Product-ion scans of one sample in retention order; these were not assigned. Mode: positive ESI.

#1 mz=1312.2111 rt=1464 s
strong (>30%): 1191.1587 1279.2170
medium (5-30%): 1103.0627 1117.1364 1190.3380 1278.5542 1294.5537 1295.2107
weak (<5%): 1029.0573 1102.1382 1116.2504 1189.2092 1205.2780 1277.7627

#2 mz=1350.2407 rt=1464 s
strong (>30%): 681.1600 776.9119 973.6644 982.9276 1100.2566 1172.9132 1211.6471 1263.1525 1265.2573 1287.8275 1291.0011 1324.0416 1333.9801 1335.9753

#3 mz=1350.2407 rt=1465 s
strong (>30%): 905.1593 924.4102 1128.2495 1188.0015 1262.1913 1290.3743 1291.6683 1298.0913 1301.8379 1303.0518 1303.7964 1308.1296 1312.5490 1332.5793

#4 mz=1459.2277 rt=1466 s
strong (>30%): 1336.8954 1352.9401
medium (5-30%): 1161.0515 1235.0571 1248.1471 1249.0620 1263.1373 1322.1432 1323.0403 1410.3090 1411.1465 1424.4329 1425.2263 1427.0476

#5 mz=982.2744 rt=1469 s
strong (>30%): 147.0657 149.0449 221.0844 225.0431 281.0512 282.0516 299.0618 341.0178 342.0183 343.0158 355.0702 359.0286
medium (5-30%): 283.0485 357.0676

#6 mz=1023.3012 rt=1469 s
strong (>30%): 852.7100 963.8024 1005.0779
medium (5-30%): 428.9919 503.2211 771.6522 784.5383 878.8514 879.8270 905.0178 918.4980 965.8878 986.4730 1021.3928

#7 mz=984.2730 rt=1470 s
strong (>30%): 147.0655 149.0447 221.0843 222.0845 281.0511 282.0514 283.0486 299.0617 341.0173 342.0174 343.0154 355.0702 356.0712 357.0671

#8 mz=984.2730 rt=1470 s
strong (>30%): 281.0525 282.0559 283.0461 355.0712 356.0728 357.1173 429.1273 430.1026 431.0902 432.0696 503.1491 504.1406 505.1295 506.1281

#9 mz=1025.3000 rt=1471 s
strong (>30%): 505.7726 594.8244 639.8708 779.1404 792.8026 837.7812 851.7979 867.9501 881.4457 937.0001 964.8973 965.6967 1006.9595 1008.0798

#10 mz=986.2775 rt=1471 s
strong (>30%): 147.0658 149.0450 221.0847 223.0811 225.0433 281.0514 282.0518 283.0487 301.0591 341.0180 342.0182 343.0157 344.0157 357.0679

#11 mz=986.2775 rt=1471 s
strong (>30%): 281.0499 282.0472 283.0213 343.0193 357.0480 429.0717 430.0814 431.0552 432.0774 433.0696 504.1127 505.1048 506.0704 507.0629

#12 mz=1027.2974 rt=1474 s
strong (>30%): 143.0996 156.9542 196.0984 210.1671 275.7293 613.6449 659.1570 669.6541 737.8468 748.8862 850.8450 971.4882 1025.7413

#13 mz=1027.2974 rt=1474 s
strong (>30%): 971.4766 1009.5292
medium (5-30%): 838.5879 864.8106 909.7530 939.0533 942.0743 967.3351 968.6294 969.6192 997.8981 1007.8190 1008.7128 1010.2716

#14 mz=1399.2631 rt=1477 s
strong (>30%): 1189.1913 1277.0612
medium (5-30%): 1101.1757 1175.1639 1188.2642 1203.2933 1262.9736 1275.5267 1292.4486 1293.2167 1351.2238 1365.1763 1367.1554
weak (<5%): 1350.3459

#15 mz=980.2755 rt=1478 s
strong (>30%): 147.0655 149.0448 221.0842 225.0429 281.0510 299.0616 341.0175 355.0699 359.0284 415.0365
medium (5-30%): 207.0323 266.9989 285.0095 429.0882

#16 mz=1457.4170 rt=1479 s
strong (>30%): 355.1413 429.0790 1247.1650 1335.1061 1408.2418 1409.3320 1423.2838
medium (5-30%): 341.1736 356.2139 430.2011 503.0458 1321.2501 1407.0664 1425.2986

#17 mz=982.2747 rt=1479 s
strong (>30%): 147.0655 149.0448 221.0843 225.0433 281.0511 282.0514 299.0617 341.0174 342.0182 355.0700 359.0285
medium (5-30%): 207.0323 343.0155 415.0367

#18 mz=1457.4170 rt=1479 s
strong (>30%): 355.0743 429.1257 430.0945 503.0171 1407.8350 1408.4640 1421.9821
medium (5-30%): 341.1060 342.0962 356.1091 504.0607 577.1164 651.1891 1406.5740

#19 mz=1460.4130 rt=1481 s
strong (>30%): 1337.0120 1411.1648 1425.4460
medium (5-30%): 429.1094 431.1176 1235.2855 1249.1232 1263.1525 1323.3474 1352.4258 1353.3248 1408.6042 1410.0433 1424.5106

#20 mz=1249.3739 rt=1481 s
strong (>30%): 1201.2314
medium (5-30%): 979.2218 1200.1901 1217.0112
weak (<5%): 905.3096 978.2280 1129.1879 1232.9928

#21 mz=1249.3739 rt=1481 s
strong (>30%): 1200.2427
medium (5-30%): 978.2106 1199.3920 1216.0548
weak (<5%): 904.2699 1128.0580

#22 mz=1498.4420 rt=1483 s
strong (>30%): 935.6993 1162.6509 1363.9026 1409.1072 1410.1887 1438.1572 1454.1973 1480.1543
medium (5-30%): 1174.8373 1321.5699 1336.3887 1356.4701 1461.6295 1479.0352

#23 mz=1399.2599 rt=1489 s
strong (>30%): 1188.9691 1277.1035
medium (5-30%): 1101.1091 1115.1089 1175.0884 1263.1167 1275.9115 1292.1650 1293.0856 1351.2795 1365.1123
weak (<5%): 1100.0616 1312.8586 1350.5637

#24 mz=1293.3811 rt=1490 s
strong (>30%): 355.1794 371.1035 658.6990 1205.8733
medium (5-30%): 325.1027 341.0381 429.0486 430.2408 445.2183 503.0300 504.1954 1042.9432 1239.9731 1278.0852

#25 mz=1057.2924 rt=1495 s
strong (>30%): 281.0410 355.0717 356.1035 357.0701 429.1185 430.1127 431.0972 504.1212
medium (5-30%): 282.0905 358.0871 503.1055 505.1111 506.1193 1040.2070

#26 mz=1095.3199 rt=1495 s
strong (>30%): 814.7137 1053.8690 1075.0588 1075.8846 1077.5760 1081.6981
medium (5-30%): 741.6008 786.6727 811.6144 966.0195 1036.9197 1058.6036 1060.6121 1076.6935

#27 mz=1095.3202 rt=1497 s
strong (>30%): 690.5653 703.5991 769.7531 812.5317 813.8357 1000.5435 1042.6757 1074.7991 1075.9646 1076.8507 1077.7791 1088.3676
medium (5-30%): 1046.7084 1079.1840

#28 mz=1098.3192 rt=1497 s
strong (>30%): 706.8518 1041.0204 1063.4548 1075.8783 1078.7852 1079.8529
medium (5-30%): 340.9917 449.2484 820.6021 1054.3357 1075.2631 1085.5375

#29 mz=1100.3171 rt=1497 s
strong (>30%): 430.7909 868.0227 878.0577 883.7900 899.6856 1003.7581 1012.0220 1050.6077 1057.5380 1075.2250 1077.9077 1081.8855 1082.8591
medium (5-30%): 1014.7736

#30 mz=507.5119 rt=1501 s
strong (>30%): 453.4786
medium (5-30%): 433.4674
weak (<5%): 415.4526 417.4602 435.4493

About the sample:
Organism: Homo sapiens
Preparation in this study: Modified Folch chloroform/methanol extraction of 25 µL plasma; reversed-phase CSH C18 LC with positive ESI on an LTQ Orbitrap Velos; Agilent 6560 IM-QTOF also used.
Method: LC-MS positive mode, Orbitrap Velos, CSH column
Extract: modified Folch chloroform/methanol
Material: plasma
Project: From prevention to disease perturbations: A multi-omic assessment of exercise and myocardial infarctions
